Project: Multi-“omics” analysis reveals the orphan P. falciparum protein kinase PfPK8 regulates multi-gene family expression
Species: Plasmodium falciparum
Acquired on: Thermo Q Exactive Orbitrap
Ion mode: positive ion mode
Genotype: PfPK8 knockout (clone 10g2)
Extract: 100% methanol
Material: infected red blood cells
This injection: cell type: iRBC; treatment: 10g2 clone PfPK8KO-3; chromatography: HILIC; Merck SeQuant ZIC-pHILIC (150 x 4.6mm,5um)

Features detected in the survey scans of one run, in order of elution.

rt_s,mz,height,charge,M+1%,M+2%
586,485.334,3.3e5,-,-,-
586,224.128,2.1e5,-,-,-
586,387.187,1.9e5,-,-,-
586,884.611,1.8e5,-,-,-
586,200.200,1.6e5,-,-,-
587,976.385,4.9e5,-,-,-
587,218.138,4.3e5,-,-,-
587,469.338,2.4e5,-,-,-
588,239.201,1.5e6,-,-,-
588,374.236,1.1e6,-,-,-
588,392.287,7.8e5,-,-,-
589,284.221,2.0e5,-,-,-
589,100.112,1.5e5,-,-,-
590,477.148,1.2e6,-,-,-
590,299.712,2.1e5,-,-,-
591,243.105,4.0e5,-,-,-
591,690.506,3.7e5,-,-,-
592,412.797,3.3e5,-,-,-
592,413.790,2.8e5,-,-,-
593,240.077,5.3e5,-,-,-
593,300.204,2.0e5,-,-,-
594,477.114,1.0e6,-,-,-
594,509.418,7.6e5,-,-,-
594,88.075,6.2e5,-,-,-
594,348.257,6.0e5,-,-,-
594,212.121,5.5e5,-,-,-
594,469.338,4.9e5,-,-,-
594,739.283,4.6e5,-,-,-
594,746.509,3.0e5,-,-,-
594,244.154,2.2e5,-,-,-
594,116.070,2.1e5,-,-,-
594,557.240,1.9e5,-,-,-
594,87.839,1.4e5,-,-,-
594,577.519,3.0e5,-,-,-
594,769.555,2.2e5,-,-,-
594,131.053,1.9e5,-,-,-
594,221.095,1.7e5,-,-,-
595,955.401,9.8e5,1,22,-
595,804.850,3.8e5,-,-,-
595,327.336,3.7e5,-,-,-
595,477.481,2.1e5,-,-,-
597,599.401,3.7e5,-,-,-
597,743.542,3.3e5,-,-,-
598,331.254,7.8e5,-,-,-
598,399.188,3.9e5,-,-,-
598,854.574,3.6e5,-,-,-
598,239.166,3.4e5,-,-,-
599,804.349,8.2e5,-,-,-
599,685.300,6.0e5,-,-,-
599,284.164,4.3e5,-,-,-
599,357.284,3.8e5,-,-,-
599,770.567,2.2e5,-,-,-
599,212.103,1.5e5,-,-,-
600,239.206,1.2e6,-,-,-
600,271.319,1.0e6,-,-,-
600,423.235,6.1e5,-,-,-
600,835.355,5.1e5,-,-,-
600,717.524,3.7e5,-,-,-
600,924.396,3.7e5,-,-,-
600,216.159,3.4e5,-,-,-
600,130.966,1.9e5,-,-,-
600,111.044,1.8e5,-,-,-
601,880.588,3.0e5,-,-,-
602,685.800,4.8e5,2,77,-
602,774.599,2.1e5,-,-,-
603,247.166,6.1e5,-,-,-
603,299.220,4.4e5,-,-,-
603,893.395,3.6e5,-,-,-
603,88.075,3.6e5,-,-,-
603,956.399,2.0e5,-,-,-
604,477.146,1.4e6,-,-,-
604,195.102,1.3e6,-,-,-
604,200.097,9.3e5,-,-,-
604,1072.452,3.4e5,2,117,-
604,242.115,2.7e5,-,-,-
605,214.090,6.0e5,-,-,-
605,240.141,5.7e5,-,-,-
605,477.317,5.3e5,-,-,-
605,137.059,5.1e5,-,-,-
605,179.106,4.9e5,-,-,-
605,451.197,4.3e5,-,-,-
605,794.568,4.0e5,-,-,-
605,249.108,4.0e5,-,-,-
606,235.689,5.2e5,-,-,-
606,923.399,3.9e5,-,-,-
607,241.154,5.9e5,-,-,-
607,343.173,1.4e5,-,-,-
608,137.050,7.1e5,-,-,-
608,273.084,5.4e5,-,-,-
608,329.182,4.2e5,-,-,-
609,549.748,6.7e5,-,-,-
609,137.060,5.5e5,-,-,-
609,478.135,3.5e5,-,-,-
609,88.075,5.2e5,-,-,-
609,161.096,4.7e5,-,-,-
609,406.353,4.5e5,-,-,-
609,340.216,4.2e5,-,-,-
609,198.149,2.6e5,-,-,-
609,340.237,2.5e5,-,-,-
609,166.097,2.2e5,-,-,-
609,719.299,2.2e5,-,-,-
609,758.569,2.1e5,-,-,-
610,302.124,1.4e6,-,-,-
610,268.191,7.4e5,-,-,-
610,138.043,7.2e5,-,-,-
610,229.155,5.0e5,-,-,-
610,762.531,3.2e5,-,-,-
611,250.188,2.4e5,-,-,-
611,312.265,2.3e5,-,-,-
613,406.183,8.6e5,-,-,-
613,223.097,2.0e5,-,-,-
615,300.203,2.4e5,-,-,-
615,121.084,1.5e5,-,-,-
616,228.269,5.8e5,-,-,-
616,880.380,5.2e5,-,-,-
616,451.197,4.3e5,-,-,-
616,789.549,2.2e5,-,-,-
616,299.713,2.1e5,-,-,-
616,245.150,1.7e5,-,-,-
617,235.689,6.5e5,-,-,-
617,194.118,1.9e5,-,-,-
618,515.161,7.8e5,-,-,-
618,440.251,2.2e5,-,-,-
619,100.076,9.6e5,-,-,-
620,975.383,1.2e6,-,-,-
621,148.060,5.9e5,-,-,-
622,116.071,2.1e5,-,-,-
623,478.135,7.4e5,-,-,-
624,466.197,5.1e5,-,-,-
624,228.098,3.1e5,-,-,-
624,131.118,1.9e5,-,-,-
626,455.217,1.0e6,-,-,-
626,476.928,6.7e5,-,-,-
627,477.092,1.3e6,-,-,-
627,88.075,8.5e5,-,-,-
627,112.050,5.5e5,-,-,-
628,681.517,1.1e6,-,-,-
628,356.256,2.5e5,-,-,-
629,1072.450,1.3e6,2,108,-
629,105.933,6.2e5,-,-,-
629,836.355,4.1e5,-,-,-
629,1193.497,3.4e5,-,-,-
630,954.902,1.3e6,-,-,-
630,1191.499,1.2e6,2,84,-
630,976.383,6.8e5,-,-,-
630,1191.839,3.4e5,-,-,-
631,119.299,1.1e6,-,-,-
633,152.037,8.1e5,-,-,-
633,1193.000,3.5e5,-,-,-
633,113.107,2.9e5,-,-,-
634,1073.951,9.6e5,-,-,-
634,738.286,9.4e5,-,-,-
634,221.096,3.8e5,-,-,-
635,88.075,8.9e5,-,-,-
636,239.051,9.2e5,-,-,-
637,357.284,5.2e5,-,-,-
637,956.405,7.8e5,-,-,-
637,471.374,7.7e5,-,-,-
638,475.222,1.0e6,1,17,-
638,419.213,2.6e5,-,-,-
639,739.284,3.6e5,-,-,-
640,131.118,1.8e5,-,-,-
642,846.399,6.2e5,-,-,-
642,753.258,5.8e5,-,-,-
642,500.190,4.0e5,-,-,-
642,791.632,2.4e5,-,-,-
642,746.509,1.6e5,-,-,-
643,957.637,3.3e5,-,-,-
644,86.096,9.4e5,-,-,-
644,515.161,7.4e5,-,-,-
644,984.665,4.2e5,1,34,-
644,509.417,4.2e5,-,-,-
644,88.076,4.0e5,-,-,-
644,300.204,3.5e5,-,-,-
644,501.185,1.4e5,-,-,-
645,128.071,1.4e6,-,-,-
645,177.127,4.8e5,-,-,-
645,678.348,4.1e5,-,-,-
645,462.349,3.6e5,-,-,-
645,526.373,2.7e5,-,-,-
645,232.154,2.6e5,-,-,-
645,409.211,2.6e5,-,-,-
645,262.164,2.3e5,-,-,-
646,171.149,1.1e6,-,-,-
646,761.588,9.4e5,-,-,-
646,499.243,7.2e5,-,-,-
646,146.081,6.8e5,-,-,-
646,340.216,5.0e5,-,-,-
646,146.980,4.5e5,-,-,-
646,247.166,4.3e5,-,-,-
646,507.187,4.0e5,-,-,-
646,577.516,3.7e5,-,-,-
646,228.269,3.3e5,-,-,-
646,111.044,3.2e5,-,-,-
646,743.540,3.0e5,-,-,-
646,1028.653,2.4e5,-,-,-
646,101.071,2.3e5,-,-,-
646,801.683,2.0e5,-,-,-
647,813.684,1.3e6,1,59,-
647,277.062,1.1e6,-,-,-
647,748.577,6.1e5,-,-,-
647,732.553,5.9e5,-,-,-
647,556.265,5.2e5,-,-,-
647,622.286,5.2e5,-,-,-
647,787.668,5.0e5,1,34,-
647,166.050,5.0e5,-,-,-
647,161.096,3.5e5,-,-,-
647,244.154,3.1e5,-,-,-
647,130.966,3.0e5,-,-,-
647,774.600,2.5e5,-,-,-
647,763.533,2.0e5,-,-,-
647,133.072,1.8e5,-,-,-
648,144.982,7.8e5,-,-,-
648,122.096,4.7e5,-,-,-
648,786.598,4.0e5,-,-,-
648,297.145,2.3e5,-,-,-
648,114.055,2.1e5,-,-,-
649,422.178,9.1e5,1,22,-
649,720.546,6.1e5,-,-,-
649,211.593,4.8e5,-,-,-
649,599.401,2.3e5,1,30,-
649,133.099,2.2e5,-,-,-
649,921.652,1.9e5,-,-,-
649,123.055,1.7e5,-,-,-
649,793.564,1.6e5,-,-,-
650,744.553,1.3e6,-,-,-
650,790.628,5.8e5,-,-,-
650,735.573,4.5e5,-,-,-
650,402.268,4.3e5,-,-,-
650,284.331,2.5e5,-,-,-
650,811.668,2.2e5,-,-,-
650,714.506,2.2e5,-,-,-
650,764.606,2.0e5,-,-,-
650,100.112,1.9e5,-,-,-
650,417.198,1.7e5,-,-,-
650,235.172,1.6e5,-,-,-
650,776.546,1.5e5,-,-,-
650,810.601,1.5e5,-,-,-
650,775.604,1.3e5,-,-,-
651,733.556,2.7e5,-,-,-
651,244.263,2.3e5,-,-,-
651,343.191,2.2e5,-,-,-
651,623.288,2.1e5,-,-,-
652,132.141,2.2e5,-,-,-
652,787.602,1.6e5,-,-,-
652,177.091,1.4e5,-,-,-
652,452.359,1.4e5,-,-,-
653,400.183,6.3e5,1,20,-
653,792.565,4.3e5,-,-,-
653,865.579,3.3e5,-,-,-
653,511.288,2.7e5,-,-,-
653,332.182,2.7e5,-,-,-
653,132.119,2.5e5,-,-,-
653,758.568,2.3e5,-,-,-
653,212.078,2.1e5,-,-,-
653,300.326,1.5e5,-,-,-
653,994.658,1.5e5,-,-,-
653,163.075,1.5e5,-,-,-
653,132.111,1.5e6,1,4,15
653,263.196,1.1e6,1,14,-
653,789.619,9.4e5,-,-,-
653,788.542,6.0e5,-,-,-
653,132.088,5.7e5,-,-,-
653,703.575,5.4e5,-,-,-
653,463.218,4.6e5,-,-,-
653,192.598,4.6e5,-,-,-
653,996.674,4.1e5,1,59,-
653,276.119,3.8e5,-,-,-
653,366.187,3.7e5,-,-,-
653,349.766,2.9e5,-,-,-
653,154.084,2.9e5,-,-,-
653,717.526,2.6e5,-,-,-
653,794.568,2.5e5,-,-,-
653,752.558,2.0e5,-,-,-
653,340.806,1.9e5,-,-,-
653,515.224,1.8e5,-,-,-
653,704.522,1.8e5,-,-,-
653,838.555,1.6e5,-,-,-
653,412.304,1.6e5,-,-,-
653,281.113,1.5e5,-,-,-
653,220.629,1.4e5,-,-,-
654,813.546,2.3e5,-,-,-
654,814.556,2.3e5,-,-,-
654,291.070,1.8e5,-,-,-
654,378.212,1.6e5,-,-,-
655,546.303,1.5e5,-,-,-
656,235.092,6.3e5,-,-,-
656,690.506,1.9e5,-,-,-
656,269.194,1.7e5,-,-,-
656,320.207,1.3e5,-,-,-
656,226.180,1.2e5,-,-,-
657,640.587,1.9e5,-,-,-
657,206.139,1.3e5,-,-,-
657,454.849,1.2e5,-,-,-
658,299.712,3.1e5,-,-,-
658,280.139,1.2e5,-,-,-
659,406.170,4.9e5,-,-,-
659,880.590,2.6e5,1,60,-
659,422.144,2.0e5,-,-,-
659,362.156,1.9e5,-,-,-
659,776.614,1.6e5,1,30,-
659,199.071,1.2e5,-,-,-
660,86.096,1.4e6,-,-,-
660,189.160,2.1e5,-,-,-
661,471.220,1.6e5,-,-,-
661,866.583,1.6e5,-,-,-
661,277.731,1.5e5,-,-,-
661,502.251,1.3e5,-,-,-
661,268.104,1.3e5,-,-,-
661,217.082,1.3e5,-,-,-
662,883.610,6.1e5,1,32,-
662,150.076,1.6e5,-,-,-
662,145.133,1.5e5,-,-,-
663,789.546,2.8e5,-,-,-
664,372.269,1.3e5,-,-,-
665,161.091,7.9e5,-,-,-
665,439.182,7.2e5,1,27,-
665,692.522,2.3e5,1,47,-
665,721.550,1.5e5,-,-,-
666,247.129,7.5e5,-,-,-
666,745.557,6.4e5,-,-,-
666,221.113,4.6e5,-,-,-
666,854.574,2.6e5,1,49,-
666,412.183,2.1e5,-,-,-
667,824.413,1.4e5,-,-,-
667,230.113,1.4e5,-,-,-
667,217.069,1.3e5,-,-,-
667,351.251,1.3e5,-,-,-
668,461.164,1.4e5,-,-,-
669,398.203,5.1e5,1,21,-
669,526.373,2.3e5,-,-,-
669,299.154,2.1e5,-,-,-
669,412.711,1.9e5,-,-,-
669,340.192,1.2e5,-,-,-
670,194.102,1.4e5,-,-,-
671,191.103,7.2e5,-,-,-
671,340.216,6.3e5,2,42,-
671,349.264,5.8e5,-,-,-
671,212.074,3.7e5,-,-,-
671,194.118,3.1e5,-,-,-
671,177.076,3.1e5,-,-,-
671,340.243,2.7e5,-,-,-
671,159.149,2.7e5,-,-,-
671,190.107,2.6e5,-,-,-
671,335.164,2.5e5,-,-,-
671,453.276,2.5e5,-,-,-
671,100.112,2.2e5,-,-,-
671,250.051,1.5e5,-,-,-
671,87.839,1.5e5,-,-,-
671,731.605,1.4e5,-,-,-
672,298.151,1.4e6,-,-,-
672,169.086,3.1e5,-,-,-
672,119.090,2.1e5,-,-,-
672,295.129,2.0e5,-,-,-
672,114.091,1.5e5,-,-,-
673,100.076,8.9e5,-,-,-
673,465.256,2.0e5,-,-,-
674,132.116,3.3e5,-,-,-
674,786.164,3.1e5,1,32,-
674,485.333,2.6e5,-,-,-
674,171.102,2.4e5,-,-,-
674,307.213,1.6e5,-,-,-
674,239.126,1.6e5,-,-,-
674,370.701,1.5e5,-,-,-
674,203.103,1.4e5,-,-,-
675,171.113,8.2e5,-,-,-
675,132.090,7.3e5,-,-,-
675,132.111,6.6e5,-,-,-
675,187.090,4.1e5,-,-,-
675,770.567,3.4e5,-,-,-
675,372.117,2.1e5,-,-,-
675,217.096,1.8e5,-,-,-
675,213.178,1.5e5,-,-,-
675,526.874,1.4e5,-,-,-
675,217.136,1.3e5,-,-,-
676,356.143,3.4e5,-,-,-
676,132.085,1.3e5,-,-,-
677,263.196,6.7e5,-,-,-
677,762.527,3.4e5,-,-,-
677,154.084,3.1e5,-,-,-
677,133.099,2.0e5,-,-,-
677,921.652,1.5e5,1,72,-
677,132.965,1.5e5,-,-,-
677,87.839,1.4e5,-,-,-
677,326.181,1.4e5,-,-,-
678,371.203,3.1e5,-,-,-
678,343.190,2.1e5,-,-,-
678,771.570,1.5e5,-,-,-
678,297.145,1.4e5,-,-,-
679,996.674,4.0e5,1,53,-
679,516.229,2.1e5,-,-,-
679,212.068,1.6e5,-,-,-
679,419.315,1.3e5,-,-,-
679,302.565,1.3e5,-,-,-
680,888.564,1.3e5,-,-,-
681,768.552,6.4e5,-,-,-
681,716.522,5.8e5,-,-,-
681,813.549,3.3e5,-,-,-
681,258.116,1.7e5,-,-,-
681,759.572,1.4e5,-,-,-
